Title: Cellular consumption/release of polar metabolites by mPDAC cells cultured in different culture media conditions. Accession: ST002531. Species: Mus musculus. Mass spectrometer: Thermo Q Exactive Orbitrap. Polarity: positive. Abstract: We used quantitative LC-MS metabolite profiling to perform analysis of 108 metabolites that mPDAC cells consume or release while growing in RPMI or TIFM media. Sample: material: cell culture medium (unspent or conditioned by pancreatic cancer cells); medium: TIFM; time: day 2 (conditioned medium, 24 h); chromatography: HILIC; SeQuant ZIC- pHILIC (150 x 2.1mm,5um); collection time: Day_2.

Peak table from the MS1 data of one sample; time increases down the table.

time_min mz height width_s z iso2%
3.55 133.073 2.1e5 10 - -
3.55 216.328 2.1e5 8 - -
3.55 205.904 2.0e5 7 - -
3.55 117.451 1.9e5 8 - -
3.55 312.401 1.9e5 7 - -
3.55 113.242 1.9e5 6 - -
3.55 211.765 1.9e5 7 - -
3.55 402.359 1.9e5 12 - -
3.55 85.261 1.9e5 6 - -
3.55 107.608 1.8e5 5 - -
3.55 264.962 1.8e5 7 - -
3.55 301.951 1.8e5 8 - -
3.55 154.123 1.8e5 10 - -
3.55 74.852 1.8e5 8 - -
3.55 440.385 1.8e5 31 - -
3.55 184.731 1.8e5 7 - -
3.55 287.219 1.8e5 8 - -
3.55 70.637 1.6e5 6 - -
3.55 86.420 1.6e5 6 - -
3.55 89.217 1.6e5 7 - -
3.55 176.483 1.5e5 7 - -
3.55 158.612 1.5e5 7 - -
3.55 216.124 1.5e5 13 - -
3.55 88.810 1.5e5 6 - -
3.55 341.017 1.5e5 10 - -
3.55 85.208 1.5e5 8 - -
3.55 82.646 1.4e5 7 - -
3.57 167.093 9.6e5 8 - -
3.57 129.081 9.2e5 8 - -
3.57 170.093 5.6e5 8 - -
3.57 159.503 5.2e5 6 - -
3.57 161.093 4.6e5 16 - -
3.57 132.077 4.3e5 42 - -
3.57 246.156 3.8e5 7 - -
3.57 119.090 3.8e5 11 - -
3.57 120.102 3.2e5 74 - -
3.57 89.071 3.1e5 6 - -
3.57 335.027 3.0e5 6 - -
3.57 129.092 2.7e5 7 - -
3.57 159.562 2.7e5 10 - -
3.57 144.102 2.0e5 25 - -
3.57 152.071 1.9e5 12 - -
3.57 160.097 1.7e5 20 - -
3.57 239.149 1.7e5 11 - -
3.57 109.809 1.6e5 6 - -
3.57 90.092 1.4e5 91 - -
3.57 256.780 1.4e5 10 - -
3.57 81.562 1.2e5 10 - -
3.59 129.061 3.0e5 7 - -
3.59 174.117 2.5e5 6 - -
3.59 200.165 1.7e5 26 - -
3.61 166.109 2.7e5 17 - -
3.61 195.067 1.9e5 13 - -
3.61 356.373 9.5e4 90 - -
3.61 208.128 9.4e4 87 - -
3.63 233.915 5.5e5 11 1 80
3.63 798.695 1.4e5 17 - -
3.63 105.954 1.4e5 12 - -
3.63 231.124 7.9e4 5 - -
3.63 212.129 6.8e4 7 - -
3.63 132.965 5.6e4 8 - -
3.65 123.052 5.8e5 6 - -
3.65 103.956 3.2e5 14 - -
3.65 148.097 1.9e5 17 - -
3.65 246.171 1.1e5 10 - -
3.65 800.710 1.1e5 13 - -
3.65 634.453 8.7e4 12 - -
3.65 157.170 7.5e4 24 - -
3.65 200.076 5.8e4 7 - -
3.65 362.291 4.2e4 70 - -
3.67 250.989 8.4e4 18 - -
3.67 163.090 7.2e4 7 - -
3.67 206.123 6.2e4 7 - -
3.67 138.091 6.1e4 12 - -
3.67 333.335 5.8e4 14 - -
3.67 364.343 5.4e4 19 - -
3.69 247.108 2.6e5 10 - -
3.69 157.098 2.3e5 20 - -
3.69 134.082 2.2e5 24 - -
3.69 136.062 1.2e5 14 - -
3.69 149.083 6.9e4 11 - -
3.69 390.322 6.9e4 29 - -
3.69 228.269 6.7e4 17 - -
3.69 214.181 5.7e4 80 - -
3.69 140.119 5.5e4 10 - -
3.69 184.109 5.1e4 85 - -
3.69 130.050 4.9e4 19 - -
3.69 424.011 4.9e4 16 - -
3.71 281.150 1.0e6 14 1 -
3.71 796.680 8.4e4 15 - -
3.71 89.079 7.2e4 14 - -
3.71 174.106 6.8e4 10 - -
3.71 183.042 6.2e4 8 - -
3.71 130.062 5.5e4 80 - -
3.71 261.160 5.0e4 16 - -
3.71 201.113 4.5e4 80 - -
3.71 294.207 3.9e4 30 - -
3.73 190.119 6.8e4 13 - -
3.73 255.135 4.6e4 6 - -
3.75 299.081 9.0e4 12 - -
